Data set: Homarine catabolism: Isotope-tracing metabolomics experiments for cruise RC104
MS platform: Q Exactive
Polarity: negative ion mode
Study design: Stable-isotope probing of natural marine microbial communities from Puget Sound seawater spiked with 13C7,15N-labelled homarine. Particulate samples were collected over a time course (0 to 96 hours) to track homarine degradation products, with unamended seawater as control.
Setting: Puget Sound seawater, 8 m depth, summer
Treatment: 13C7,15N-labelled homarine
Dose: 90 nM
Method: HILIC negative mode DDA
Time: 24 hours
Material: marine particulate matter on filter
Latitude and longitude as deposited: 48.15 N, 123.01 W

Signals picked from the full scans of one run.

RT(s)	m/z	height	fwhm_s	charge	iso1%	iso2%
306	136.051	6.3e4	8	-	-	-
306	105.045	6.2e4	12	-	-	-
306	134.035	5.6e4	14	-	-	-
306	132.867	4.4e4	111	-	-	-
306	131.035	4.2e4	18	-	-	-
306	111.055	4.2e4	9	-	-	-
306	130.040	3.9e4	12	-	-	-
306	124.050	3.6e4	14	-	-	-
306	163.062	3.6e4	20	-	-	-
306	96.055	3.3e4	12	-	-	-
306	138.066	3.3e4	11	-	-	-
306	159.066	3.0e4	22	-	-	-
306	147.067	2.8e4	18	-	-	-
306	162.066	2.7e4	13	-	-	-
306	108.055	2.2e4	17	-	-	-
306	138.047	1.6e4	16	-	-	-
306	127.050	1.3e4	9	-	-	-
308	61.115	1.1e5	31	-	-	-
308	194.939	1.9e4	22	-	-	-
308	137.044	1.8e4	17	-	-	-
308	160.014	1.6e4	18	-	-	-
309	135.043	2.9e4	16	-	-	-
309	61.025	1.3e4	22	-	-	-
313	212.132	3.9e4	6	-	-	-
313	61.017	3.9e4	10	-	-	-
314	212.018	4.3e4	29	-	-	-
314	133.051	2.2e4	14	-	-	-
315	92.049	3.1e4	122	-	-	-
315	156.995	1.2e4	10	-	-	-
317	95.984	1.5e4	64	-	-	-
319	96.976	7.4e4	91	-	-	-
319	211.279	4.7e4	12	-	-	-
319	215.099	2.2e4	44	-	-	-
321	207.066	8.8e4	55	1	20	-
321	212.026	2.2e4	102	-	-	-
321	163.076	2.0e4	47	-	-	-
322	215.837	1.7e4	38	-	-	-
322	289.891	1.2e4	9	-	-	-
323	127.896	1.3e4	19	-	-	-
325	281.248	1.7e4	109	-	-	-
326	183.926	1.4e4	10	-	-	-
327	252.930	3.1e4	23	-	-	-
327	273.917	1.9e4	16	-	-	-
327	101.023	1.5e4	28	-	-	-
327	101.034	1.5e4	62	-	-	-
329	105.045	5.0e4	7	-	-	-
329	131.035	4.9e4	7	-	-	-
329	121.051	4.4e4	6	-	-	-
329	133.051	4.2e4	7	-	-	-
329	157.051	3.6e4	8	-	-	-
329	118.040	3.2e4	12	-	-	-
329	122.035	3.0e4	9	-	-	-
329	130.040	2.9e4	14	-	-	-
329	207.944	2.6e4	41	-	-	-
329	171.067	2.6e4	12	-	-	-
329	186.078	2.5e4	9	-	-	-
329	159.066	2.3e4	12	-	-	-
329	173.083	1.7e4	14	-	-	-
330	141.000	9.3e4	40	-	-	-
330	101.980	4.5e4	75	-	-	-
330	235.953	2.3e4	22	-	-	-
330	251.032	1.9e4	35	-	-	-
330	171.102	1.6e4	11	-	-	-
331	129.018	4.0e4	44	-	-	-
331	316.921	2.4e4	24	-	-	-
333	231.943	4.1e4	21	-	-	-
333	189.040	2.3e4	24	-	-	-
333	158.955	1.6e4	29	-	-	-
333	61.004	1.5e4	27	-	-	-
333	401.898	1.3e4	21	-	-	-
334	61.115	1.0e5	11	-	-	-
334	103.919	2.3e4	35	-	-	-
334	225.926	2.1e4	15	-	-	-
334	61.978	1.6e4	42	-	-	-
334	339.927	1.5e4	20	-	-	-
334	265.157	1.4e4	5	-	-	-
335	62.984	4.1e4	21	-	-	-
335	124.983	3.0e4	13	-	-	-
335	186.958	2.1e4	20	-	-	-
337	241.899	1.0e5	30	-	-	-
337	63.991	8.1e4	32	-	-	-
337	245.895	6.3e4	27	-	-	-
337	212.017	4.0e4	17	-	-	-
337	250.892	2.4e4	19	-	-	-
337	61.016	2.1e4	7	-	-	-
337	162.939	1.7e4	20	-	-	-
337	148.969	1.6e4	26	-	-	-
338	249.893	1.2e4	11	-	-	-
340	73.028	8.1e4	39	-	-	-
340	248.893	5.8e4	17	-	-	-
340	248.973	2.3e4	44	-	-	-
340	61.861	1.3e4	12	-	-	-
341	121.003	2.1e4	35	-	-	-
341	65.997	1.8e4	9	-	-	-
341	211.946	1.8e4	24	-	-	-
341	112.050	1.3e4	14	-	-	-
342	61.115	8.5e4	9	-	-	-
342	211.279	5.6e4	23	-	-	-
342	145.051	3.8e4	11	-	-	-
342	186.905	2.5e4	35	-	-	-
342	212.123	2.1e4	80	-	-	-
345	195.905	1.8e4	21	-	-	-
346	61.036	2.9e4	34	-	-	-
346	273.076	2.5e4	39	-	-	-
346	61.990	1.9e4	19	-	-	-
348	167.952	2.1e4	38	-	-	-
349	61.003	1.4e4	56	-	-	-
350	212.132	3.6e4	31	-	-	-
352	61.115	7.3e4	10	-	-	-
352	71.013	3.1e4	22	-	-	-
354	109.076	1.3e4	41	-	-	-
356	121.028	2.7e4	28	-	-	-
356	171.102	1.7e4	11	-	-	-
357	152.038	3.6e4	20	-	-	-
357	265.157	1.6e4	36	-	-	-
357	124.000	1.5e4	8	-	-	-
357	93.008	1.4e4	8	-	-	-
359	103.998	4.5e4	8	-	-	-
359	212.019	3.8e4	21	-	-	-
361	236.124	1.4e4	41	-	-	-
361	211.062	1.3e4	15	-	-	-
362	92.024	4.6e4	14	-	-	-
365	91.039	2.0e4	24	-	-	-
365	61.014	1.6e4	27	-	-	-
367	136.039	9.4e4	29	-	-	-
367	143.063	4.2e4	22	-	-	-
367	61.036	3.5e4	90	-	-	-
367	61.003	2.3e4	127	-	-	-
367	355.187	1.9e4	67	-	-	-
368	92.024	1.1e5	6	-	-	-
368	145.051	9.6e4	6	-	-	-
368	143.057	8.0e4	26	-	-	-
368	120.056	7.1e4	8	-	-	-
368	111.055	6.1e4	6	-	-	-
368	134.035	6.1e4	8	-	-	-
368	123.055	5.9e4	6	-	-	-
368	65.013	5.9e4	9	-	-	-
368	172.007	5.6e4	18	-	-	-
368	136.051	5.3e4	8	-	-	-
368	105.045	5.2e4	9	-	-	-
368	107.024	4.8e4	7	-	-	-
368	122.035	4.8e4	8	-	-	-
368	121.051	4.5e4	6	-	-	-
368	150.066	4.5e4	7	-	-	-
368	133.051	4.4e4	8	-	-	-
368	124.050	4.3e4	7	-	-	-
368	110.035	4.2e4	6	-	-	-
368	148.051	4.2e4	13	-	-	-
368	163.062	3.8e4	14	-	-	-
368	138.066	3.8e4	8	-	-	-
368	131.035	3.7e4	11	-	-	-
368	147.067	3.7e4	12	-	-	-
368	65.997	3.6e4	15	-	-	-
368	68.013	3.4e4	29	-	-	-
368	95.024	3.3e4	6	-	-	-
368	114.018	2.5e4	7	-	-	-
368	157.051	2.4e4	18	-	-	-
368	99.066	2.2e4	14	-	-	-
368	142.053	2.0e4	20	-	-	-
368	175.062	1.7e4	11	-	-	-
368	173.045	1.6e4	17	-	-	-
368	269.031	1.5e4	29	-	-	-
371	61.115	7.9e4	16	-	-	-
371	157.015	7.1e4	88	-	-	-
371	211.278	4.3e4	9	-	-	-
373	156.995	1.5e4	27	-	-	-
376	306.058	3.7e4	32	-	-	-
378	111.019	6.8e4	35	-	-	-
378	224.046	2.4e4	41	-	-	-
378	61.115	1.6e4	18	-	-	-
380	243.062	3.4e4	22	-	-	-
380	238.128	2.1e4	70	-	-	-
382	212.025	1.9e4	48	-	-	-
383	141.000	7.8e4	29	-	-	-
383	111.055	3.2e4	8	-	-	-
383	68.013	2.1e4	9	-	-	-
383	65.997	1.9e4	5	-	-	-
383	149.060	1.4e4	21	-	-	-
383	95.983	1.4e4	35	-	-	-
386	61.115	8.6e4	7	-	-	-
386	145.051	8.0e4	8	-	-	-
386	120.056	6.6e4	8	-	-	-
386	105.045	5.7e4	9	-	-	-
386	131.035	5.2e4	8	-	-	-
386	154.086	4.8e4	178	-	-	-
386	211.279	4.7e4	13	-	-	-
386	130.040	4.5e4	8	-	-	-
386	133.051	3.8e4	7	-	-	-
386	171.067	3.3e4	13	-	-	-
386	157.051	3.3e4	16	-	-	-
386	122.035	2.6e4	5	-	-	-
386	162.066	2.4e4	5	-	-	-
386	93.008	1.6e4	37	-	-	-
386	149.046	1.6e4	10	-	-	-
386	121.040	1.5e4	14	-	-	-
386	134.071	1.4e4	9	-	-	-
386	173.082	1.4e4	6	-	-	-
388	132.867	4.6e4	34	-	-	-
388	143.070	1.5e4	50	-	-	-
389	290.018	1.4e4	40	-	-	-
